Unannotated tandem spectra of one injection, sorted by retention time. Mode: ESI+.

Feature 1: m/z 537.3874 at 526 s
119.0846 422; 121.1001 474; 123.1170 439; 187.1060 439;
197.9672 405; 206.1949 413; 216.9143 439; 318.7955 525;
323.7901 448; 406.7357 448; 496.3720 422; 498.4046 422;
528.5576 413; 537.3912 999

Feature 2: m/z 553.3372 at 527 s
95.0814 50; 132.0864 51; 150.1366 55; 175.0359 55;
215.8832 55; 235.0514 50; 441.2115 236; 497.2754 999;
498.2780 166; 499.2684 83; 544.1550 54; 550.6277 108;
551.3590 92; 551.6296 70

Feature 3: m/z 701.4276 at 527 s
97.0596 95; 122.0875 104; 158.9645 191; 181.1021 100;
463.2880 98; 622.4333 95; 628.4464 112; 640.0909 117;
645.3637 280; 662.4706 112; 666.3749 106; 669.9352 108;
699.4605 168; 701.4239 999

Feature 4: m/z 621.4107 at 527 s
133.9804 131; 219.2182 131; 241.9676 163; 261.1228 129;
411.1422 123; 455.2055 137; 511.2632 126; 512.2571 134;
596.6699 166; 618.4319 129; 618.4404 126; 619.4014 129;
619.4181 190; 621.4142 999

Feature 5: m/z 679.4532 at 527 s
163.1423 172; 431.8544 152; 433.4028 184; 439.1805 227;
441.2112 166; 495.2635 416; 511.2628 738; 551.3208 233;
567.3300 304; 623.3632 152; 676.4704 164; 677.4655 244;
677.4768 192; 679.4589 999

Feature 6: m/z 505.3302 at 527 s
83.0420 102; 117.0837 97; 147.1128 157; 157.8822 112;
168.8402 97; 169.0912 109; 189.1586 107; 198.0900 107;
403.2259 123; 454.2415 112; 503.3086 183; 503.3587 133;
503.4259 109; 505.3341 999

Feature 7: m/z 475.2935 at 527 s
109.0633 312; 133.0971 223; 161.1325 223; 184.8917 223;
188.8357 316; 251.0422 999; 252.0367 232; 307.1058 282;
309.1245 240; 363.1735 438; 364.1670 308; 429.2855 215;
473.3360 362; 473.3672 219

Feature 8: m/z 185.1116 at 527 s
89.1091 451; 99.0106 516; 130.0538 440; 142.0620 655;
146.0937 505; 153.0356 516; 155.0627 999; 157.0914 569;
158.0949 451; 168.0627 559; 169.0763 827; 170.0839 440;
171.0950 537; 185.1112 462

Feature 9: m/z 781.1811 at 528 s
107.0769 532; 122.0953 810; 243.9376 268; 268.9992 313;
281.0472 313; 283.0399 268; 285.0056 740; 286.0103 259;
344.0090 462; 429.0835 253; 506.2643 259; 753.5054 358;
779.5107 338; 781.1833 999

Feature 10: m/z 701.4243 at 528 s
124.0880 77; 129.9833 70; 147.0865 63; 158.9594 63;
226.9489 105; 233.2147 77; 302.1821 64; 415.2606 64;
620.8844 70; 645.3717 92; 698.4060 79; 699.4563 106;
699.5828 70; 701.4288 999

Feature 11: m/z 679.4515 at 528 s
343.0909 166; 390.3091 150; 399.1272 147; 455.1879 189;
495.2719 229; 511.2555 200; 551.3246 168; 552.3303 184;
567.3138 205; 607.3926 152; 623.3834 297; 677.4382 273;
677.4991 155; 679.4519 999

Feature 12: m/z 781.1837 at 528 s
122.0946 548; 158.0922 209; 214.1727 188; 223.0703 303;
251.1493 209; 270.0065 256; 285.0113 213; 309.1172 209;
355.0623 501; 356.0632 188; 361.0308 281; 495.2728 307;
779.5128 216; 781.1866 999

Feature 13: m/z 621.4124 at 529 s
115.0550 132; 119.0864 113; 129.9918 106; 198.9901 123;
326.1033 104; 340.3434 104; 344.0789 106; 438.5267 113;
455.1919 120; 618.4384 132; 618.7271 123; 619.3939 154;
619.5039 154; 621.4146 999

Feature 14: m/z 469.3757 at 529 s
104.9679 698; 105.0760 999; 112.9088 666; 123.1144 777;
125.0700 729; 159.0346 714; 245.2202 682; 248.1303 682;
279.1786 840; 289.1331 714; 339.2446 714; 369.8113 761;
384.3393 729; 451.3442 714

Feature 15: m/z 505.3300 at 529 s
95.0844 210; 97.0634 222; 127.0343 195; 143.0923 249;
159.1300 168; 178.1304 184; 184.8904 165; 201.1721 210;
224.1969 161; 233.2208 168; 269.9672 165; 487.9983 188;
503.3615 172; 505.3321 999

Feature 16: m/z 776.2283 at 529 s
207.0314 261; 223.0588 454; 266.9955 346; 281.0551 517;
282.0533 292; 286.0059 321; 299.0584 389; 342.0135 397;
355.0665 999; 356.0688 514; 357.0627 420; 359.0184 255;
360.0332 335; 473.0723 267

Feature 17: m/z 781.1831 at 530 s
122.0970 428; 223.0584 119; 281.0527 108; 287.0101 278;
300.0557 125; 342.0168 144; 355.0710 182; 356.0740 135;
357.0674 134; 359.0188 152; 359.0551 128; 361.0240 132;
455.2027 122; 781.1863 999

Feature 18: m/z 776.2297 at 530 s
149.0436 320; 207.0302 291; 223.0639 272; 225.0408 331;
266.9977 541; 281.0524 514; 285.0065 581; 299.0600 600;
300.0562 232; 341.0196 501; 355.0682 999; 356.0706 606;
359.0256 522; 429.0899 275

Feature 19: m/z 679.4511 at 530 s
123.1145 115; 154.1136 132; 495.2693 184; 496.2979 119;
511.2680 180; 512.2714 176; 552.3156 138; 567.3075 130;
567.3431 184; 568.3364 117; 623.3780 138; 677.4299 261;
677.4724 134; 679.4552 999

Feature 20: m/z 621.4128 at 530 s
147.0673 119; 226.9489 100; 273.1656 110; 283.1540 100;
308.9112 116; 434.3690 132; 485.4477 105; 507.3578 121;
561.2108 107; 617.5074 100; 619.4066 107; 619.4136 221;
619.4606 171; 621.4135 999

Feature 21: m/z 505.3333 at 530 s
108.0844 160; 129.9857 153; 181.1531 166; 200.0982 185;
230.1642 227; 369.2034 166; 389.2133 185; 457.3395 140;
502.3222 166; 502.3758 144; 502.4070 147; 503.2880 140;
503.4215 144; 505.3342 999

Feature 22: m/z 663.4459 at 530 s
120.9860 421; 326.8914 445; 383.1399 695; 439.2058 687;
440.2099 562; 495.2648 976; 496.2587 492; 551.3221 999;
552.3110 492; 607.3899 515; 661.4547 757; 661.4749 484;
661.4910 882; 663.4377 624

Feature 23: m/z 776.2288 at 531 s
149.0444 341; 207.0309 330; 223.0640 451; 225.0421 330;
281.0470 368; 283.0310 263; 285.0069 303; 299.0609 494;
300.0599 265; 341.0131 411; 355.0635 999; 356.0680 420;
357.0672 361; 360.0206 254

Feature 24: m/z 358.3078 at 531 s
148.1121 56; 153.0408 78; 163.1426 59; 230.1520 84;
244.1836 78; 258.1805 91; 294.1918 58; 299.1595 56;
311.9766 56; 342.2767 546; 343.2800 287; 344.2962 66;
344.3020 84; 358.3089 999

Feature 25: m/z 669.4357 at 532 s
104.1053 212; 133.9806 202; 197.9727 174; 225.1253 160;
235.1739 164; 240.1447 178; 327.2013 178; 400.2425 171;
449.1786 191; 486.3213 198; 497.4454 195; 555.5016 171;
614.4749 164; 669.4396 999

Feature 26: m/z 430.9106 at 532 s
90.9715 575; 95.0835 596; 112.0709 494; 119.0889 565;
135.1182 414; 163.1401 535; 198.1352 394; 235.0335 454;
275.3117 404; 289.1846 434; 337.1772 474; 428.3815 404;
429.3142 999; 429.3687 424

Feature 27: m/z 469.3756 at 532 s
154.0742 504; 171.1423 514; 186.0890 456; 189.0904 475;
198.9569 417; 242.1568 446; 244.1805 427; 287.1708 514;
320.9951 621; 323.2682 437; 453.4578 446; 466.3913 495;
467.3018 495; 467.3921 999

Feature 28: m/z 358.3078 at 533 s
119.0866 92; 155.0441 85; 168.0911 90; 189.8546 102;
195.1096 121; 228.0974 102; 230.1617 100; 253.1757 88;
307.7404 94; 328.2591 173; 342.2730 330; 343.2725 207;
356.2978 127; 358.3101 999

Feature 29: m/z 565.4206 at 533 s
48.0775 107; 175.1388 132; 229.0543 125; 262.2303 151;
268.2078 109; 298.2166 121; 358.2522 121; 435.2573 130;
456.3484 109; 486.1979 123; 562.3465 121; 562.4752 121;
563.3707 999; 565.4227 234

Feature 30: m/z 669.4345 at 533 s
129.9921 139; 216.0676 122; 226.9425 117; 443.6606 122;
456.3951 120; 552.3297 122; 572.8369 128; 609.6092 125;
622.5975 122; 648.6350 125; 657.1180 117; 663.7883 142;
667.1103 122; 669.4372 999

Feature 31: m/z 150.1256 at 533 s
48.8980 552; 82.0871 400; 87.0767 352; 91.0569 542;
93.0679 419; 106.0660 999; 107.0564 380; 109.0717 361;
132.0865 428; 133.0758 476; 134.1004 419; 135.1000 866;
136.0898 333; 150.1291 400

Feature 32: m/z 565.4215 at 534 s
54.9806 141; 120.9882 162; 132.9870 150; 139.0688 138;
158.9595 251; 189.1669 153; 197.9669 138; 226.9522 313;
324.7035 208; 509.4404 144; 562.0694 144; 563.3767 999;
563.8498 144; 565.4177 616

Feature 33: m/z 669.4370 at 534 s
238.7677 122; 266.1516 106; 269.8728 101; 270.9693 101;
275.1133 106; 312.3022 124; 368.9664 120; 399.1876 108;
465.5402 104; 503.3980 143; 584.3754 117; 635.0054 110;
666.4142 129; 669.4381 999

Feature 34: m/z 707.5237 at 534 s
107.0748 96; 122.0957 999; 123.0980 153; 418.2460 171;
474.3106 296; 475.3117 150; 530.3721 295; 531.3798 84;
586.4166 88; 586.4414 72; 609.4345 96; 669.4295 240;
670.4331 102; 705.4991 77

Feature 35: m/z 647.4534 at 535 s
147.1185 44; 367.1297 42; 418.2436 42; 474.2973 47;
535.3323 86; 536.3239 62; 608.4183 999; 609.4202 371;
610.4280 125; 645.4900 47; 647.4441 63; 647.4581 50

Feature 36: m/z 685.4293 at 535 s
97.0814 84; 210.1378 103; 228.1448 82; 286.1465 81;
355.0615 92; 371.9360 84; 530.3775 113; 648.3466 99;
654.6877 98; 655.9105 86; 659.0800 84; 681.7968 98;
683.4517 124; 685.4354 999

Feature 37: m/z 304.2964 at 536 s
90.8748 147; 91.0523 400; 134.0936 150; 147.1038 144;
157.0833 112; 158.0902 121; 160.1113 112; 172.1177 127;
211.0216 141; 212.2354 999; 222.8466 115; 274.9818 132;
302.2972 115; 304.2973 135

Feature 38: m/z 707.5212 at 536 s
107.0716 88; 122.0954 999; 123.0977 140; 169.0140 41;
418.2458 100; 419.2561 70; 474.3170 208; 475.3087 100;
530.3733 127; 532.3930 44; 586.4347 84; 669.4440 104;
670.4457 50; 705.4907 44

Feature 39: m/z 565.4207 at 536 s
148.1098 98; 149.1338 83; 158.9638 96; 165.0602 88;
282.2877 85; 395.1937 88; 427.9226 90; 447.2827 85;
471.1709 106; 472.3900 83; 474.9155 100; 562.3807 85;
563.3732 999; 565.4224 607

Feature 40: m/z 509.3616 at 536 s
129.9843 999; 145.0926 573; 197.9812 826; 211.1402 560;
265.9670 786; 295.1727 613; 303.8635 573; 386.0946 573;
462.2871 560; 467.3138 733; 470.3438 626; 506.3280 786;
507.3254 853; 509.3549 600

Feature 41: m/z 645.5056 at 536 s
242.9610 42; 291.1106 61; 418.2405 42; 423.2047 44;
474.3064 57; 474.3326 70; 479.2678 41; 530.3832 41;
535.3232 119; 536.3322 44; 591.3928 65; 608.4186 999;
609.4205 221

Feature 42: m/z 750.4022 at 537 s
164.1372 42; 387.2072 41; 653.3125 60; 655.3262 45;
693.3474 239; 694.3502 82; 695.3477 132; 696.3501 63;
709.3786 999; 710.3823 443; 711.3799 581; 712.3816 251

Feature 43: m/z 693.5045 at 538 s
97.0676 321; 108.0794 999; 109.0836 328; 158.9623 517;
308.2857 349; 311.2740 342; 366.8785 335; 474.3152 922;
475.3281 482; 530.3723 705; 609.4182 391; 650.3554 314;
680.2382 328; 691.4495 398

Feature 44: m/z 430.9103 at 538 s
109.0968 351; 121.1001 331; 129.9815 304; 155.0692 297;
158.9648 472; 159.9703 310; 201.1530 283; 211.1287 277;
212.1479 290; 213.1638 270; 226.9479 317; 308.1741 283;
373.1731 412; 429.3140 999

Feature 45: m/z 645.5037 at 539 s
117.0646 86; 147.1234 82; 158.9599 82; 240.9591 89;
368.3976 86; 420.2659 89; 533.4930 93; 535.3356 145;
602.4468 89; 605.3585 140; 607.3590 191; 607.4255 101;
608.4206 999; 609.4200 271

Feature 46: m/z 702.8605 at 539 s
122.0959 441; 122.1124 306; 158.9615 393; 226.9496 999;
265.9735 271; 275.1105 315; 589.2970 349; 590.2980 296;
629.3365 286; 644.3610 306; 645.3552 432; 645.3718 344;
646.3843 286; 700.9804 306

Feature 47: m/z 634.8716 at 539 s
63.8837 266; 79.0820 229; 158.9644 257; 187.0625 210;
226.9523 999; 294.9403 299; 320.8635 210; 437.7782 224;
471.1451 233; 538.2988 210; 545.3922 233; 565.4141 271;
593.4786 210; 633.0620 257

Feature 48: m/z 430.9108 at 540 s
111.0808 333; 122.0834 483; 149.9248 366; 158.9666 999;
170.0961 341; 190.1595 316; 198.0905 333; 226.9405 441;
235.2409 333; 252.1637 416; 256.1842 383; 286.2206 333;
313.3027 450; 341.2392 366

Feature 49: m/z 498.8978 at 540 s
120.9621 456; 158.9593 737; 161.1203 562; 161.1373 534;
184.8848 524; 254.1398 437; 309.8535 446; 327.1655 466;
410.3605 437; 479.3981 514; 496.3130 999; 496.8245 504;
497.3215 553; 497.3792 805

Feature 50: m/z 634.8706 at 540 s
122.0922 249; 158.9664 488; 160.9182 212; 191.1819 212;
191.7686 304; 226.9503 999; 248.1373 226; 345.1996 226;
357.7256 226; 367.1113 193; 439.3329 203; 503.2113 203;
590.4740 258; 633.1251 198

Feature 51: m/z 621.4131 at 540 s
129.9905 130; 226.9419 110; 313.7477 117; 323.1779 117;
333.0692 220; 335.0610 114; 350.2435 132; 520.1758 125;
523.2433 117; 579.4501 123; 579.5890 130; 619.3766 117;
619.4277 205; 621.4185 999

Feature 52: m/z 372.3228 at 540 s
109.9655 98; 121.0398 233; 174.0896 100; 175.0943 102;
190.9921 94; 198.1325 96; 297.9285 121; 343.1686 106;
343.2387 106; 356.2887 148; 357.2921 135; 360.2221 94;
370.3109 140; 372.3232 999

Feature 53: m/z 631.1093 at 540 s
121.0935 275; 122.0922 293; 158.9588 269; 186.9400 281;
190.8986 317; 226.9524 999; 361.2088 269; 474.3113 305;
530.3782 269; 565.4321 281; 594.9321 311; 628.3965 299;
628.7274 317; 629.3821 485

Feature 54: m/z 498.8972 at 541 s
137.0739 473; 158.8844 516; 158.9642 999; 161.0595 451;
163.1476 462; 164.0692 537; 269.2259 462; 315.3182 483;
401.3979 623; 403.2903 623; 436.3004 462; 496.4912 462;
497.3457 795; 497.3809 559

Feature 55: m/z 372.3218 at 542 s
108.0845 129; 121.0380 219; 141.8761 140; 148.0466 129;
150.9382 192; 176.9279 137; 215.7899 137; 229.1388 126;
245.1799 208; 246.1952 129; 338.2488 129; 356.2940 312;
357.3038 189; 372.3248 999

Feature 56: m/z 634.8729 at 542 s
65.9507 310; 114.0880 279; 137.0972 310; 158.9608 999;
179.0990 310; 197.9698 310; 314.2411 279; 359.8969 354;
552.8353 323; 568.4297 279; 593.4661 658; 595.4800 459;
596.2186 304; 613.3650 397

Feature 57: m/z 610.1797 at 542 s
149.0415 748; 221.0819 552; 239.0906 447; 266.9978 999;
281.0525 735; 283.0412 293; 285.0068 855; 299.0616 424;
355.0688 928; 356.0699 714; 357.0639 408; 400.9792 384;
418.9994 424; 608.4160 570

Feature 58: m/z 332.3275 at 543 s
91.0518 571; 120.0813 346; 128.9553 323; 144.0753 436;
149.1141 330; 163.8016 390; 179.0936 308; 190.0824 293;
199.1308 466; 218.9503 308; 236.1392 330; 240.2652 999;
241.2735 330; 332.3294 368

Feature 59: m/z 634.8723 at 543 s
158.9628 999; 159.9677 244; 217.0856 229; 226.9511 740;
294.9355 253; 296.9908 229; 311.2816 313; 336.1470 259;
527.4545 239; 551.3541 234; 591.4601 313; 593.4775 244;
595.4797 268; 632.4399 338

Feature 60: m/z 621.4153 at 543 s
122.0972 132; 174.1314 108; 179.1122 110; 226.9516 117;
242.9254 119; 265.2562 112; 331.8728 108; 454.2139 232;
510.2800 207; 566.3367 232; 579.4409 123; 618.4437 128;
619.3925 190; 621.4175 999

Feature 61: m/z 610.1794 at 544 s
149.0454 439; 221.0824 999; 225.0453 221; 239.0922 273;
266.9982 648; 281.0505 309; 285.0091 688; 299.0622 356;
355.0697 736; 356.0695 475; 357.0709 311; 400.9887 425;
607.3779 251; 608.4202 384

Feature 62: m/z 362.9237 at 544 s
129.9789 694; 150.0903 796; 157.1004 982; 158.9671 897;
160.1084 796; 176.0989 779; 209.0827 711; 213.1459 626;
217.8677 626; 251.0203 626; 331.1697 999; 335.6654 660;
343.1642 677; 347.1950 728

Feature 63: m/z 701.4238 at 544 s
140.0846 225; 157.0955 229; 158.9634 381; 226.9492 888;
227.9501 237; 244.1423 262; 351.7158 299; 362.9300 237;
629.3201 291; 644.3467 479; 645.3740 766; 698.9736 221;
699.4552 221; 701.4299 999

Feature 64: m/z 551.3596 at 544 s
115.9579 458; 129.9835 458; 158.9696 541; 245.1236 500;
268.2012 520; 298.3379 645; 325.2632 520; 362.7645 520;
502.4560 666; 507.3423 624; 508.3655 531; 509.4178 468;
511.4101 676; 513.3995 999

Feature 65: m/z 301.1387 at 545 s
134.0910 437; 160.0707 403; 171.1071 361; 182.0947 386;
184.1099 369; 185.1186 722; 185.8879 403; 190.1207 378;
196.1145 403; 198.1263 722; 211.1224 411; 212.2341 999;
283.2209 403; 299.2085 369

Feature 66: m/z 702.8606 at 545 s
94.0633 237; 158.9620 346; 177.1362 312; 200.0730 257;
226.9487 999; 227.9653 242; 228.1528 297; 356.0670 222;
371.1069 222; 427.2430 237; 512.3334 267; 635.8788 257;
645.3658 302; 646.3687 584

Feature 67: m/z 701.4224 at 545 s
98.9157 273; 158.9618 810; 190.1209 293; 224.0663 253;
226.9492 999; 265.9566 253; 309.1248 522; 528.2643 273;
589.3194 338; 645.3669 348; 698.4865 497; 698.9932 253;
699.4712 497; 701.4272 899

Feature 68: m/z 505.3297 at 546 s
75.9938 191; 120.0879 168; 129.0571 214; 129.9904 202;
188.0681 191; 239.1494 210; 240.1354 175; 254.9941 229;
275.8535 172; 294.7793 187; 323.2778 195; 503.3393 179;
503.4248 210; 505.3316 999

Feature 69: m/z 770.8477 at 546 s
90.9734 209; 105.0722 253; 108.0781 559; 158.9628 501;
210.9925 209; 219.1747 401; 220.1747 218; 226.9491 999;
228.9553 327; 303.1731 214; 452.2759 244; 455.3458 218;
764.1653 253; 768.5146 249

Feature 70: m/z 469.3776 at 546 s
121.1013 877; 134.0612 489; 136.1132 469; 170.7936 530;
192.1379 561; 211.0937 550; 267.1984 540; 287.1816 479;
309.0374 530; 311.2914 540; 337.3014 611; 408.2822 999;
435.3365 479; 467.3784 816

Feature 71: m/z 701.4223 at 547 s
117.0946 215; 158.9627 427; 212.0317 188; 226.9500 999;
244.1432 281; 265.9561 292; 291.1205 188; 441.1825 200;
531.4714 204; 589.2979 204; 630.3475 219; 645.3601 503;
646.3646 319; 667.3884 231

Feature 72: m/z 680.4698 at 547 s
327.0885 523; 361.1743 422; 383.1442 553; 439.2012 904;
495.2584 613; 551.3127 547; 551.3467 577; 552.3253 999;
565.4299 339; 607.3898 488; 608.3887 404; 663.4503 363;
678.4253 541; 680.4728 589

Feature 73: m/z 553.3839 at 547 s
164.1483 412; 191.1707 447; 239.1217 447; 251.1656 526;
261.2583 430; 285.8635 447; 311.8605 412; 523.9454 447;
550.6143 902; 550.8109 438; 551.3686 456; 551.4384 938;
551.6412 999; 553.3799 929

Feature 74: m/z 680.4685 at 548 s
226.9527 223; 293.1516 220; 383.1433 492; 384.1347 237;
439.2085 737; 495.2614 999; 496.2743 393; 543.3438 248;
551.3277 386; 567.3172 234; 607.3835 294; 608.3926 326;
678.8062 230; 680.4637 361

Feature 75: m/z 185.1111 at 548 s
98.9625 622; 99.9697 520; 100.9553 469; 100.9993 469;
114.9518 530; 116.9711 632; 118.9731 560; 126.9675 907;
130.9476 816; 153.0802 530; 154.0644 591; 167.0736 510;
169.9415 469; 170.0912 999

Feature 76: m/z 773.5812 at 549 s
158.9647 326; 162.1299 444; 193.9827 451; 199.1114 385;
202.1195 333; 219.1718 880; 226.9539 592; 248.3034 333;
312.8492 333; 430.9086 518; 662.2772 429; 755.3657 348;
771.4850 451; 773.5857 999

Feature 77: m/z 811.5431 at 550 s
147.0916 586; 152.0328 720; 226.9495 999; 248.9121 760;
307.9187 760; 332.8281 613; 371.2373 560; 400.8105 586;
472.3766 573; 514.8369 560; 528.6624 546; 558.8137 573;
734.6991 560; 737.9019 599

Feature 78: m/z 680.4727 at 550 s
376.7030 479; 380.1180 560; 428.9274 500; 439.2064 999;
481.8368 479; 495.2600 612; 497.2882 489; 505.3473 479;
551.3275 886; 552.3293 673; 597.3029 489; 607.3851 927;
623.3630 520; 678.4480 673

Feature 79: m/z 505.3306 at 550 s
135.1165 322; 158.9672 554; 207.2077 329; 223.1258 374;
234.0732 284; 243.1924 322; 252.8877 264; 260.0596 303;
318.7986 297; 372.1698 258; 466.3224 309; 503.3965 354;
503.4327 271; 505.3354 999

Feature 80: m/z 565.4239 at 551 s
173.1239 252; 184.8878 185; 231.8036 214; 308.8026 190;
453.3511 209; 461.3664 209; 461.4561 209; 495.4047 200;
521.3738 200; 522.4059 181; 536.3965 200; 563.3737 999;
563.4431 228; 565.4182 285

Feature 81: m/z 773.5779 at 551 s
117.9273 541; 150.1341 430; 163.1144 551; 183.1005 514;
216.7527 476; 219.1746 999; 221.1853 504; 301.1383 551;
347.8145 523; 380.2495 616; 509.3223 541; 511.3556 448;
770.1292 458; 773.5782 887

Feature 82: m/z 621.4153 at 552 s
135.1140 333; 178.9976 333; 216.9168 295; 242.9501 340;
311.2944 461; 326.9056 282; 340.3603 256; 341.3488 269;
356.2206 269; 430.2841 256; 431.1805 333; 541.3218 263;
619.4029 256; 621.4136 999

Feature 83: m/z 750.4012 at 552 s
438.2727 94; 441.1902 93; 447.1601 137; 521.2209 123;
632.4063 99; 654.3224 108; 685.4331 130; 693.3475 245;
694.3549 168; 696.3414 242; 709.3774 999; 710.3788 278;
711.3728 435; 712.3892 137

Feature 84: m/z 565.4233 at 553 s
157.1004 327; 184.8823 386; 198.0620 378; 226.9443 369;
227.1152 327; 248.7924 453; 308.0964 428; 360.7465 445;
499.4442 386; 524.4171 386; 533.9651 420; 542.6377 428;
563.3720 999; 565.4252 739

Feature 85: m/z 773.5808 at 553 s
107.9685 254; 146.1057 351; 175.1333 291; 204.1587 297;
219.1733 872; 220.1789 575; 220.2006 254; 263.1885 242;
300.1581 248; 398.7896 236; 454.3008 285; 547.2981 236;
653.5457 260; 773.5763 999

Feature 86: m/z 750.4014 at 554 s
210.1374 164; 236.1575 161; 295.0251 194; 365.9826 158;
539.4436 158; 561.3853 174; 693.3480 187; 694.3385 187;
694.3600 181; 709.3828 999; 709.4598 194; 710.3837 246;
711.3762 440; 712.3719 283

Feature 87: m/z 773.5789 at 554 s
219.1732 999; 220.1772 209; 303.8040 251; 340.1548 272;
352.8440 225; 381.7493 214; 403.7619 220; 497.2851 214;
501.4082 267; 509.3378 214; 509.8627 246; 510.3527 235;
770.4942 246; 773.5771 701

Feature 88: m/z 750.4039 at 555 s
161.1227 235; 242.1414 270; 256.1425 245; 275.1268 210;
298.1069 205; 301.1388 250; 436.3172 215; 486.2861 265;
632.4054 205; 709.3771 699; 710.3853 629; 711.3749 999;
712.4070 220; 750.4118 215

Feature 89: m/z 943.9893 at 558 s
95.9334 412; 190.9148 333; 198.9387 342; 214.9194 421;
232.9325 412; 348.8698 377; 364.8185 350; 380.8943 430;
402.8906 342; 440.9441 342; 454.1741 386; 729.0986 456;
752.0862 421; 944.0034 999

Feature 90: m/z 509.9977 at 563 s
140.9175 856; 153.1267 505; 158.9272 516; 186.9177 648;
202.1105 538; 214.9147 604; 232.9262 999; 236.1451 626;
251.1210 549; 369.8383 538; 427.3370 593; 430.2922 527;
458.4338 505; 500.7795 626

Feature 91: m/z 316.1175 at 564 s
96.9244 537; 147.0794 559; 156.8899 774; 175.9088 559;
181.9416 601; 191.8840 537; 197.0829 999; 208.8899 666;
216.1056 569; 236.8952 516; 269.8139 569; 269.9872 537;
293.9014 612; 296.8570 698

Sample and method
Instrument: maXis
Dose: 10 µM
Extract: methanol
Run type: standard
Dataset: NIH Pharmacologically Active Library
